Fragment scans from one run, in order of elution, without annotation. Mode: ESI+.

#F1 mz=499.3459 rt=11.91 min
109.1014;11, 139.0408;11, 161.1389;33, 205.1612;16, 209.1149;12, 283.1346;11, 465.2227;14, 465.4028;12, 497.3682;27, 499.3504;100

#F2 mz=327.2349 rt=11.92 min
93.0759;13, 95.0868;11, 133.1066;18, 146.1324;12, 169.0932;11, 199.1304;11, 239.1422;12, 282.2832;11, 325.2132;18, 327.2353;100

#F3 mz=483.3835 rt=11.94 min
155.0172;8, 194.0774;8, 232.0639;8, 237.1116;8, 451.3549;8, 453.3769;15, 454.3795;13, 465.3440;11, 481.3758;32, 483.3859;100

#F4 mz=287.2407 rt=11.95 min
109.1019;30, 119.0865;29, 123.0829;22, 135.0820;30, 149.0949;26, 213.1628;26, 231.1786;22, 259.2126;25, 269.2297;34, 287.2391;100

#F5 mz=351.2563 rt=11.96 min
109.0664;10, 119.0951;8, 123.0835;15, 163.1460;8, 179.1450;100, 180.1481;24, 230.1402;7, 331.2710;8, 349.1863;8, 349.2781;27

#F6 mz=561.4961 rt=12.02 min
95.0891;22, 137.0993;23, 175.1508;20, 279.2355;25, 307.2687;15, 405.3714;17, 500.1389;15, 543.4779;17, 559.4137;28, 561.4962;100

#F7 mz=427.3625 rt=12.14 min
149.0972;12, 163.0769;8, 163.1135;12, 165.0935;100, 177.0919;18, 189.1301;9, 191.1076;15, 203.1098;14, 205.1243;17, 427.3618;9

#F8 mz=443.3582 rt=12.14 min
149.0978;100, 150.1022;18, 163.1140;9, 165.0936;40, 177.0929;7, 190.0958;8, 191.1081;9, 199.1502;6, 203.1055;6, 205.1256;17

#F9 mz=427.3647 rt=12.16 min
109.1065;6, 137.0975;7, 149.0978;13, 163.1141;19, 165.0932;100, 166.0958;16, 177.0930;15, 191.1088;18, 203.1091;8, 205.1263;20

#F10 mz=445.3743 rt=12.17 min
149.0981;49, 165.0926;100, 166.0956;18, 177.0929;23, 189.0940;11, 191.1108;13, 192.1119;9, 203.1459;11, 205.1259;19, 231.1397;11

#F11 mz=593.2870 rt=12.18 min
180.1041;6, 266.2825;4, 289.1509;6, 428.7936;4, 489.2710;7, 490.2923;4, 533.2617;11, 534.2693;9, 535.2587;5, 593.2850;100

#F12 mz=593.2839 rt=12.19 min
180.1055;5, 337.2774;7, 345.1873;7, 379.2766;5, 470.2637;10, 489.2711;6, 533.2599;13, 534.2719;5, 556.3885;5, 593.2844;100

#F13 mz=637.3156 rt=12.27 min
327.2337;10, 337.0282;34, 393.0917;40, 469.1252;10, 525.1873;41, 526.1904;10, 581.2501;100, 582.2553;31, 583.2565;10, 637.3145;25

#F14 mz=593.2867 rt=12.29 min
180.1029;4, 459.2336;3, 460.2290;6, 461.2485;4, 492.2596;3, 505.2328;3, 533.2620;24, 534.2653;11, 535.2738;4, 593.2861;100

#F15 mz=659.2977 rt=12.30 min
120.0842;8, 211.8747;8, 319.0706;8, 335.2604;27, 336.2628;10, 349.1846;8, 368.1330;9, 382.3173;10, 450.9326;8, 659.2972;100

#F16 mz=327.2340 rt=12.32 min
107.0886;12, 109.1043;14, 141.1252;11, 153.1322;12, 161.1021;12, 243.8830;21, 253.1527;18, 263.0423;12, 325.2174;19, 327.2348;100

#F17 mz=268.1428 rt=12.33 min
197.1061;23, 202.1018;78, 203.1079;26, 210.1124;25, 216.0973;28, 217.1205;26, 218.1281;22, 223.1059;22, 224.1299;22, 238.1303;100

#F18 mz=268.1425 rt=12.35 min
195.0932;45, 202.1010;91, 203.1062;49, 209.1091;66, 210.1159;43, 216.0994;45, 217.1251;29, 223.1067;34, 224.1174;38, 238.1319;100

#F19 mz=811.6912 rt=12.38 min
157.0928;1, 184.0734;1, 268.0169;1, 310.2693;1, 335.2663;1, 460.0572;1, 535.2729;1, 793.5175;1, 795.0458;1, 811.6898;100

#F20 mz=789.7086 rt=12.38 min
109.1025;56, 123.1188;42, 135.1180;82, 149.1347;100, 163.1505;73, 175.1481;42, 177.1656;42, 189.1665;43, 203.1820;39, 681.6413;53

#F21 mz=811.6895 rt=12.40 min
163.1467;1, 180.1004;1, 184.0760;3, 341.1783;1, 535.2824;1, 689.6184;1, 695.0264;1, 717.4870;1, 809.6714;1, 811.6898;100

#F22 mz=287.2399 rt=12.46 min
145.1040;19, 149.0989;19, 157.1026;25, 161.1348;20, 163.1510;20, 173.1316;24, 202.8717;24, 203.1443;20, 285.2234;19, 287.2366;100

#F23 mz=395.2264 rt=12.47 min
153.0213;80, 158.9970;52, 170.9966;100, 173.0140;93, 174.9933;97, 184.9875;54, 185.0116;73, 189.0088;75, 199.0028;61, 199.0281;58

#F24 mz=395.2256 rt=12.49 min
156.9837;54, 158.9984;90, 170.9978;98, 173.0121;86, 174.9910;100, 177.0062;50, 184.9887;57, 189.0078;89, 313.1677;58, 315.1670;51

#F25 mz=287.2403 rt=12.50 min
145.1019;24, 149.1338;23, 165.1276;22, 187.1486;31, 189.1302;32, 212.8855;31, 215.1829;23, 222.8643;34, 229.1968;23, 287.2408;100

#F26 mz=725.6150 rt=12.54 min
370.6923;2, 373.2437;3, 389.3044;2, 405.3598;2, 442.2118;2, 447.3219;3, 453.1043;2, 528.1723;2, 558.2974;2, 725.6171;100

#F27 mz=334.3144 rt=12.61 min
95.0885;7, 98.0627;11, 107.0871;8, 126.0943;6, 135.1198;8, 142.1210;6, 145.1017;6, 152.1046;7, 278.2463;8, 334.3142;100

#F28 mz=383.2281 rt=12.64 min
133.0006;12, 169.0361;12, 176.9894;16, 183.0526;14, 185.0119;14, 187.0049;15, 201.0228;12, 338.3469;18, 381.2408;14, 383.2267;100

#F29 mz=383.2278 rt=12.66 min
132.9987;12, 169.0150;10, 172.9942;19, 176.9867;10, 186.9811;10, 187.0066;12, 191.0039;13, 200.9944;15, 201.0238;14, 383.2253;100

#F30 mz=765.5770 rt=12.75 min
309.2628;19, 310.2671;7, 337.2572;23, 355.2678;77, 356.2697;20, 357.2831;100, 358.2885;21, 373.2783;25, 729.5565;24, 730.5582;13

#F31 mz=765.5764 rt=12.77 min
245.1576;13, 309.2612;30, 310.2622;14, 337.2564;21, 355.2677;84, 356.2713;37, 357.2830;100, 358.2852;25, 373.2796;34, 729.5547;21

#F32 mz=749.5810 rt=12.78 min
195.1410;14, 215.1778;7, 221.1575;7, 243.2173;6, 261.1818;6, 275.2070;8, 321.2577;9, 357.2833;100, 358.2886;28, 359.2868;13

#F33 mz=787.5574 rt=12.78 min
161.1168;9, 176.1014;9, 184.0783;25, 185.0976;9, 251.1949;9, 318.2750;10, 377.9796;9, 395.2535;10, 415.2874;9, 787.5596;100

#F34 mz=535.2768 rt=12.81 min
254.9272;16, 314.2664;10, 379.0665;12, 395.0897;11, 435.2284;15, 437.2742;11, 449.2401;12, 508.2478;13, 509.3004;15, 535.2787;100

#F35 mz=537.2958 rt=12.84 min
181.0359;13, 187.0648;21, 312.1634;12, 436.2551;14, 506.2373;12, 507.2906;12, 510.2928;14, 535.2792;68, 535.3344;16, 537.2936;100

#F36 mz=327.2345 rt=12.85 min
165.1180;13, 186.2247;15, 192.8763;13, 193.0098;10, 210.0067;10, 220.8621;12, 243.8927;14, 261.8986;14, 325.2116;10, 327.2332;100

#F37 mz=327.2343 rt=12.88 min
130.0816;14, 203.0341;10, 213.1641;10, 215.8990;21, 232.8743;11, 233.9043;15, 236.1299;10, 240.8757;10, 325.2237;18, 327.2318;100

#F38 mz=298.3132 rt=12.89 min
100.1214;8, 102.0932;7, 115.9651;10, 119.9600;9, 145.0147;8, 175.1271;7, 227.8198;7, 234.9059;8, 253.1145;8, 298.3145;100

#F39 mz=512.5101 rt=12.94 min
184.8896;17, 228.2397;27, 256.2648;100, 257.2652;17, 267.9160;15, 283.2643;76, 284.2663;18, 305.0117;17, 311.2922;21, 512.5112;91

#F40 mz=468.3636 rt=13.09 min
96.8547;10, 186.0687;22, 204.0873;10, 217.0586;11, 252.0908;12, 305.2837;29, 317.9347;12, 327.0117;13, 466.5397;14, 468.3635;100

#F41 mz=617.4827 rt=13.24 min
180.1023;9, 227.0753;10, 227.0993;11, 315.1638;9, 335.2183;15, 337.2379;27, 338.2443;17, 599.4576;12, 615.4631;50, 617.4797;100

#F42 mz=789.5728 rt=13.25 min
358.2851;4, 358.3610;1, 397.2761;5, 398.2779;1, 415.2880;7, 416.2869;2, 459.9405;1, 786.5236;2, 787.5586;1, 789.5715;100

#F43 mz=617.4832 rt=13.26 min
180.0959;9, 202.0849;12, 335.2167;17, 337.2350;54, 338.2390;8, 339.2510;18, 340.2503;9, 441.3788;8, 615.4598;26, 617.4843;100

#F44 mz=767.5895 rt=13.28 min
175.1499;4, 201.1641;4, 215.1825;4, 221.1552;4, 247.1691;3, 261.1892;4, 275.2050;4, 339.2713;10, 357.2820;100, 358.2858;30

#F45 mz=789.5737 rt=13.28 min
99.0894;3, 184.0752;3, 358.2863;3, 391.1223;3, 397.2723;10, 415.2840;5, 433.2991;3, 753.5667;3, 787.5448;4, 789.5735;100

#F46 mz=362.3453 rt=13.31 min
98.0606;10, 105.0693;7, 107.0926;6, 109.1027;8, 135.1150;7, 140.1053;11, 149.0219;9, 154.1203;9, 238.2501;8, 362.3457;100

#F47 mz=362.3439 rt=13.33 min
95.0875;10, 98.0630;7, 107.0865;9, 109.1005;12, 182.1546;8, 208.1689;6, 210.1849;6, 306.2819;11, 360.1083;6, 362.3442;100

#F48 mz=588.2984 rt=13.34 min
227.1197;6, 273.1569;4, 286.1360;5, 288.1481;20, 289.1503;12, 299.1385;20, 300.1429;4, 301.1565;100, 302.1578;32, 588.3043;5

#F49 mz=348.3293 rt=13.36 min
138.0919;10, 166.1353;10, 168.1346;10, 173.1013;11, 181.1001;11, 252.2127;11, 278.2450;15, 283.2207;10, 303.2451;13, 348.3310;100

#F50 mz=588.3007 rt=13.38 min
223.1770;15, 273.1615;18, 288.1512;41, 299.1430;41, 300.1446;20, 301.1564;100, 302.1616;30, 311.2129;19, 401.3538;15, 464.1387;15

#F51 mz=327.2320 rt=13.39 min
115.9657;10, 149.0284;6, 211.1104;7, 228.8970;6, 233.9026;14, 284.2964;20, 285.3017;7, 325.2026;8, 325.2285;9, 327.2314;100

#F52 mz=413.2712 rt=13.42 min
105.0939;12, 171.0069;32, 172.0100;14, 189.0200;27, 280.8575;13, 301.1440;70, 302.1385;12, 304.1538;12, 411.3596;17, 413.2709;100

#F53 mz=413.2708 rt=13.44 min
97.0697;5, 140.0615;5, 171.0055;13, 189.0155;24, 301.1418;53, 301.2058;5, 302.1506;7, 410.4716;6, 411.4925;5, 413.2697;100

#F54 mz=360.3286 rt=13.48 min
107.0881;13, 109.1030;20, 121.1031;14, 140.1134;14, 149.0270;14, 163.1489;13, 178.1209;12, 180.1798;13, 187.0495;13, 360.3292;100

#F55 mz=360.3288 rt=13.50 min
98.0611;22, 105.0687;17, 119.1055;17, 137.0806;17, 167.1131;21, 169.1079;17, 210.1615;15, 219.1660;16, 358.2070;27, 360.3301;100

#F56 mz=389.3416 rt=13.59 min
149.0245;100, 150.0265;14, 151.0016;10, 197.1291;10, 269.2022;10, 317.6615;13, 348.3033;10, 387.1780;12, 387.2305;14, 387.4166;10

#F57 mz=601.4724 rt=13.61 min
179.2037;10, 215.1882;10, 272.2800;10, 336.1981;9, 441.3295;10, 476.4698;11, 480.1215;10, 598.3949;11, 599.4345;14, 601.4692;100

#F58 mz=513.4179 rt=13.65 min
173.7899;2, 174.8949;2, 180.0665;2, 240.0578;2, 255.0397;2, 256.2705;2, 283.2627;2, 346.1988;2, 474.2628;2, 513.4178;100

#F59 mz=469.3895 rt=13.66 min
155.0882;4, 199.1545;4, 261.2610;4, 367.0982;4, 416.9619;4, 428.3596;4, 444.7509;5, 450.3817;5, 466.1209;4, 469.3907;100

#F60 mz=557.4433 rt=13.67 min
139.0869;7, 159.1167;7, 165.1121;7, 187.0575;8, 236.2387;7, 267.1315;7, 549.4956;7, 555.4130;9, 555.4474;8, 557.4462;100

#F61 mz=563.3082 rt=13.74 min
282.2798;17, 310.3179;21, 434.2473;14, 447.2268;16, 461.2374;19, 535.3010;19, 536.2859;16, 536.3173;15, 561.4221;15, 563.3065;100

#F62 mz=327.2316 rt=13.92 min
186.8780;7, 192.8761;8, 215.8908;11, 232.8542;7, 233.9046;14, 235.8942;7, 263.8954;8, 284.2971;7, 325.2179;7, 327.2304;100

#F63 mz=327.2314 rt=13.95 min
117.9634;8, 143.0859;8, 212.8767;9, 220.8696;11, 233.8994;11, 241.2442;9, 243.8855;11, 254.7692;8, 263.8897;16, 327.2323;100

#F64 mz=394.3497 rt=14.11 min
134.0974;15, 135.1027;2, 135.8591;1, 251.1715;1, 282.2223;1, 322.2562;8, 323.2618;5, 324.2682;1, 336.2716;1, 394.3504;100

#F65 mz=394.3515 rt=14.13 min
134.0980;15, 135.1003;2, 251.1673;1, 252.1740;1, 282.2215;1, 322.2554;9, 323.2613;5, 324.2668;1, 394.3513;100

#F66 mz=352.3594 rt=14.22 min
184.0847;15, 189.0962;12, 213.1627;11, 231.0610;12, 280.1046;11, 284.2834;18, 285.3016;12, 305.2532;11, 350.2896;14, 352.3584;100

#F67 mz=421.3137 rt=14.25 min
146.9845;18, 153.0565;30, 203.0425;12, 237.2203;12, 321.1423;12, 322.1581;16, 365.2477;16, 366.2401;14, 419.2848;14, 421.3155;100

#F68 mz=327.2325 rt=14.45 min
95.0920;10, 116.9724;13, 215.8893;24, 230.8646;12, 233.9029;28, 243.8999;14, 245.8819;13, 263.8903;20, 325.2166;22, 327.2319;100

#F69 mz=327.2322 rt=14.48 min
115.9668;12, 117.9620;10, 158.9662;13, 220.8718;29, 230.8877;9, 233.9067;16, 243.8887;9, 245.8867;9, 325.2180;21, 327.2315;100

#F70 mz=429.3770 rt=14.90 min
137.0951;18, 158.9704;12, 163.1122;22, 164.0791;16, 165.0912;100, 166.0944;16, 175.1140;18, 177.0877;27, 191.1053;13, 205.1230;13

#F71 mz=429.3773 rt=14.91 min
124.0540;15, 137.0957;15, 163.1163;30, 164.0860;18, 165.0930;100, 177.0920;30, 205.1234;15, 214.0577;14, 219.1408;22, 429.3777;21

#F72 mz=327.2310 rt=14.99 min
126.9690;17, 159.0007;22, 210.8860;20, 215.8923;17, 220.8728;20, 228.8894;18, 230.8747;18, 246.8737;16, 325.2218;27, 327.2314;100

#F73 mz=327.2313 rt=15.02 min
115.9672;18, 210.8842;25, 220.8698;30, 230.8738;32, 235.8949;18, 238.8792;18, 243.8907;24, 261.8946;43, 325.2166;29, 327.2319;100

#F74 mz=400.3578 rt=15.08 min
151.0814;10, 158.9683;12, 172.1372;9, 178.0843;9, 187.1521;9, 235.0937;10, 251.8489;12, 354.1390;10, 380.3217;11, 400.3618;100

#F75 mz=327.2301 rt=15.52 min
98.9620;21, 115.9637;22, 210.8816;37, 233.8960;32, 238.8811;29, 240.8762;23, 251.9138;29, 253.9045;19, 325.2190;36, 327.2282;100

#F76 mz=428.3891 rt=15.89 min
133.1037;9, 150.9930;8, 158.9586;9, 170.9909;10, 257.1280;9, 280.1865;8, 306.2076;9, 413.3466;9, 426.3601;11, 428.3910;100

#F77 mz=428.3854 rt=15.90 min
135.1178;11, 154.0690;11, 165.0957;11, 176.9819;10, 203.9846;10, 227.0498;10, 338.3454;11, 385.3622;11, 426.1951;10, 428.3918;100

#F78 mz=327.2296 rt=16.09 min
117.9620;11, 210.8896;11, 233.9027;11, 255.0984;11, 267.0713;14, 269.1674;11, 286.2142;11, 298.1978;11, 325.2098;13, 327.2315;100

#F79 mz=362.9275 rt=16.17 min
158.9638;100, 182.8957;11, 184.8904;12, 223.1609;13, 226.9522;31, 258.1617;12, 269.3141;13, 360.3669;11, 361.2240;13, 361.3515;16

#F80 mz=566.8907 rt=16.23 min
158.9638;77, 162.0148;8, 184.8878;10, 186.1602;8, 226.9520;100, 227.9582;8, 284.3050;9, 294.8695;11, 362.9271;11, 543.3170;8

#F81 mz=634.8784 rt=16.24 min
158.9649;52, 188.1044;9, 226.9533;100, 227.9520;12, 228.9527;10, 228.9828;8, 294.9445;11, 318.9178;8, 362.9220;12, 633.3180;10

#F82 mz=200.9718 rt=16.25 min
96.9380;100, 97.9429;19, 113.9412;24, 114.9489;29, 132.9567;23, 137.9649;36, 141.9339;32, 142.9402;23, 155.9765;21, 159.9428;27

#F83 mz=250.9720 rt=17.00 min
97.9920;13, 115.9593;100, 117.9563;16, 133.9710;22, 158.9721;11, 164.9980;18, 182.9406;16, 188.9140;16, 203.8721;11, 224.9212;13

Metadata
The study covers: Homo sapiens, Rattus norvegicus
MS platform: maXis
Preparation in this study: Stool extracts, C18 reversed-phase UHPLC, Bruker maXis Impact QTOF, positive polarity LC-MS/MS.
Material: stool
Method: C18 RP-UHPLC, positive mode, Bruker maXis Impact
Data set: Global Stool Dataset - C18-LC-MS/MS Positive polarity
